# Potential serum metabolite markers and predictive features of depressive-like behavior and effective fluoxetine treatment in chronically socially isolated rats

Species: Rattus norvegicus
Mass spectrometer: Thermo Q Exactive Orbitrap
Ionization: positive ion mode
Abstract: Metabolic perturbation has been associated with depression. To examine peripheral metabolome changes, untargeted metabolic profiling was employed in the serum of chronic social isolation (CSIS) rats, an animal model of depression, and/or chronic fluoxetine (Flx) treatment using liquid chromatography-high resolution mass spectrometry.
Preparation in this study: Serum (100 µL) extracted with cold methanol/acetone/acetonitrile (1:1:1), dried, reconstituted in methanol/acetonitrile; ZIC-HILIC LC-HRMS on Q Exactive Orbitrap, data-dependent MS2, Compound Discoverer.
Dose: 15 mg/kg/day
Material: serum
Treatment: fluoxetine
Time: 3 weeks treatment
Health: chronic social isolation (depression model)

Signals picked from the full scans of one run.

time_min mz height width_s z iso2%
19.23 165.1119 2.1e4 66 - -
19.34 153.1019 2.3e4 115 - -
19.39 144.0805 3.0e4 378 - -
19.39 208.1328 2.7e4 277 - -
19.39 213.9825 2.1e4 89 - -
19.45 83.0727 2.4e4 20 - -
19.50 105.0422 8.1e5 16 - -
19.50 146.0809 1.9e5 118 - -
19.50 252.1256 9.5e4 16 - -
19.50 83.0802 3.9e4 46 - -
19.50 121.9742 2.0e4 89 - -
19.56 123.0550 6.9e5 409 1 -
19.56 130.1588 5.0e5 26 - -
19.56 104.0704 3.0e5 56 - -
19.56 141.1132 2.9e5 95 - -
19.56 61.0286 2.0e5 102 - -
19.56 113.0899 1.6e5 10 - -
19.56 168.0765 2.7e4 355 - -
19.56 170.0808 2.1e4 30 - -
19.61 200.1277 2.8e4 369 - -
19.61 786.5966 2.2e4 148 - -
19.61 177.0462 2.1e4 289 - -
19.61 148.0753 2.0e4 118 - -
19.61 300.2009 2.0e4 69 - -
19.61 145.0492 1.9e4 145 - -
19.72 113.0900 1.6e6 16 1 -
19.72 84.0806 1.0e6 422 - -
19.72 64.0159 8.8e5 46 - -
19.72 102.0548 3.1e5 72 - -
19.72 113.0837 3.0e5 16 - -
19.72 139.0175 2.5e5 16 - -
19.72 215.0348 2.2e5 16 - -
19.72 61.0285 2.0e5 26 - -
19.72 136.0867 1.7e5 13 - -
19.72 217.0330 9.5e4 16 - -
19.72 134.0688 5.0e4 16 - -
19.72 68.0495 3.5e4 20 - -
19.72 96.0572 3.0e4 82 - -
19.72 166.0972 2.2e4 105 - -
19.72 196.0035 2.1e4 138 - -
19.72 238.1185 2.1e4 92 - -
19.72 111.0438 2.0e4 23 - -
19.72 161.1281 2.0e4 13 - -
19.72 147.9834 2.0e4 20 - -
19.72 342.3354 1.9e4 89 - -
19.77 188.1753 1.3e6 16 1 -
19.77 130.1588 5.0e5 33 - -
19.77 128.0703 3.2e5 56 - -
19.77 112.0755 4.7e4 109 - -
19.77 520.5073 3.1e4 290 - -
19.77 113.0595 2.3e4 99 - -
19.88 83.0687 6.7e4 36 - -
19.88 124.0755 5.7e4 431 - -
19.88 126.0911 3.4e4 191 - -
19.88 218.1017 2.0e4 26 - -
19.94 237.9992 2.4e4 59 - -
19.99 159.1489 7.0e4 17 - -
19.99 167.0050 6.3e4 40 - -
19.99 181.0389 3.5e4 33 - -
19.99 178.0859 2.6e4 240 - -
19.99 276.1951 2.3e4 112 - -
19.99 125.9812 2.3e4 20 - -
19.99 184.0026 2.1e4 63 - -
20.05 222.0545 3.2e5 33 1 -
20.05 213.0179 1.1e5 36 - -
20.05 168.0097 6.5e4 36 - -
20.05 143.0106 3.8e4 33 - -
20.05 200.0338 3.6e4 56 - -
20.05 200.0226 3.5e4 36 - -
20.05 269.2103 2.5e4 112 - -
20.05 138.0660 2.3e4 511 - -
20.05 98.9747 2.2e4 30 - -
20.05 199.0386 2.1e4 39 - -
20.10 139.0176 1.5e6 36 1 -
20.10 125.9857 6.9e5 36 1 -
20.10 122.5469 3.4e5 20 - -
20.10 102.0336 3.2e5 20 - -
20.10 180.0441 2.4e5 30 - -
20.10 171.0053 2.1e5 36 - -
20.10 140.0013 1.9e5 36 - -
20.10 97.9911 1.8e5 36 - -
20.10 227.0334 1.7e5 36 - -
20.10 296.9699 1.6e5 26 - -
20.10 193.9733 1.6e5 59 - -
20.10 186.0070 8.4e4 40 - -
20.10 227.0445 5.5e4 53 - -
20.10 143.9965 4.8e4 36 - -
20.10 310.9853 4.3e4 23 - -
20.10 83.0403 4.3e4 119 - -
20.10 241.0491 3.9e4 36 - -
20.10 123.0487 3.8e4 33 - -
20.10 111.0390 3.7e4 26 - -
20.10 102.5353 3.7e4 63 - -
20.10 83.0804 3.6e4 66 - -
20.10 370.9564 3.3e4 43 - -
20.10 154.0046 3.1e4 33 - -
20.10 100.0787 2.9e4 59 - -
20.10 209.0363 2.7e4 36 - -
20.10 326.9300 2.6e4 36 - -
20.10 175.0024 2.3e4 26 - -
20.10 81.5202 2.2e4 43 - -
20.10 157.1332 2.2e4 20 - -
20.16 144.9818 5.6e5 36 - -
20.16 186.0182 2.1e5 56 - -
20.16 174.1597 9.7e4 23 - -
20.16 185.0233 9.6e4 46 - -
20.16 212.0319 6.7e4 26 - -
20.16 299.9696 5.6e4 30 - -
20.16 84.9592 5.6e4 43 - -
20.16 255.9433 5.5e4 30 - -
20.16 167.0184 5.4e4 33 - -
20.16 340.9960 5.0e4 30 - -
20.16 88.0504 4.4e4 590 - -
20.16 225.0289 4.3e4 59 - -
20.16 312.9423 3.5e4 40 - -
20.16 269.9590 3.3e4 23 - -
20.16 212.9791 2.6e4 72 - -
20.16 323.9306 2.4e4 20 - -
20.16 182.0251 2.2e4 16 - -
20.21 207.9889 3.8e4 40 - -
20.21 142.0973 3.5e4 13 - -
20.21 137.0707 3.1e4 392 - -
20.27 103.1227 3.2e5 10 1 -
20.27 220.9342 4.7e4 66 - -
20.32 83.0684 7.3e4 43 - -
20.32 167.0067 5.3e4 30 - -
20.32 252.1255 5.0e4 16 - -
20.32 116.0799 2.7e4 425 - -
20.32 83.0721 2.1e4 59 - -
20.38 103.1228 8.6e5 13 1 -
20.38 105.0697 2.6e4 580 - -
20.43 130.1588 5.1e5 20 - -
20.43 225.1956 2.6e4 257 - -
20.43 277.2000 2.4e4 175 - -
20.43 106.0860 2.3e4 267 - -
20.43 136.0479 1.9e4 86 - -
20.49 84.0572 4.2e5 33 - -
20.49 83.0577 4.1e5 59 - -
20.54 288.9210 2.1e4 63 - -
20.60 105.0422 8.6e5 105 - -
20.60 264.9600 3.2e4 95 - -
20.65 102.0548 2.7e5 16 - -
20.65 160.1806 5.4e4 214 - -
20.65 174.1121 2.6e4 263 - -
20.65 163.1325 2.3e4 221 - -
20.65 174.0815 2.3e4 161 - -
20.65 137.1070 1.9e4 20 - -
20.71 118.0860 1.4e6 33 - -
20.71 144.9819 6.1e5 33 - -
20.71 114.0660 4.6e5 69 - -
20.71 189.0729 7.4e4 89 - -
20.71 274.1391 3.7e4 23 - -
20.71 187.1261 2.0e4 82 - -
20.76 74.0964 1.4e6 20 - -
20.76 83.0395 3.6e4 43 - -
20.76 332.9472 2.5e4 142 - -
20.76 152.0815 2.1e4 145 - -
21.04 140.0013 3.8e4 33 - -
21.04 204.1226 2.1e4 197 - -
21.04 172.1328 2.1e4 346 - -
21.09 102.0548 3.1e5 36 - -
21.09 252.0780 1.9e4 115 - -
21.15 118.0860 1.5e6 49 - -
21.15 64.0159 9.3e5 33 - -
21.15 207.0567 7.8e5 564 1 30
21.15 132.1017 7.7e5 26 - -
21.15 123.0551 7.6e5 62 - -
21.15 90.0912 7.4e5 43 - -
21.15 144.9819 7.0e5 39 - -
21.15 125.0150 6.2e5 613 - -
21.15 130.1588 5.5e5 66 - -
21.15 195.1224 3.4e5 692 - -
21.15 114.0912 2.9e5 247 - -
21.15 128.0704 2.9e5 227 - -
21.15 141.1132 2.8e5 20 - -
21.15 194.1172 2.4e5 778 - -
21.15 61.0286 2.3e5 115 - -
21.15 124.0391 2.0e5 517 - -
21.15 168.1227 1.6e5 530 - -
21.15 110.0599 1.2e5 593 - -
21.15 240.1056 1.1e5 564 - -
21.15 212.1487 8.4e4 574 - -
21.15 227.0835 7.0e4 349 - -
21.15 391.2832 6.7e4 534 - -
21.15 152.0703 6.5e4 604 - -
21.15 222.0854 5.3e4 30 - -
21.15 189.0462 4.5e4 26 - -
21.15 158.1537 3.5e4 158 - -
21.15 222.1484 2.9e4 257 - -
21.15 202.1222 2.6e4 138 - -
21.15 170.1172 2.5e4 36 - -
21.15 151.0305 2.4e4 138 - -
21.15 166.1224 2.2e4 43 - -
21.15 134.0598 2.1e4 66 - -
21.15 184.1442 1.9e4 59 - -
21.15 186.1121 1.9e4 20 - -
21.15 182.0808 1.9e4 39 - -
21.20 166.0415 5.8e5 923 1 31
21.20 153.1019 2.4e4 102 - -
21.20 276.1952 1.9e4 39 - -
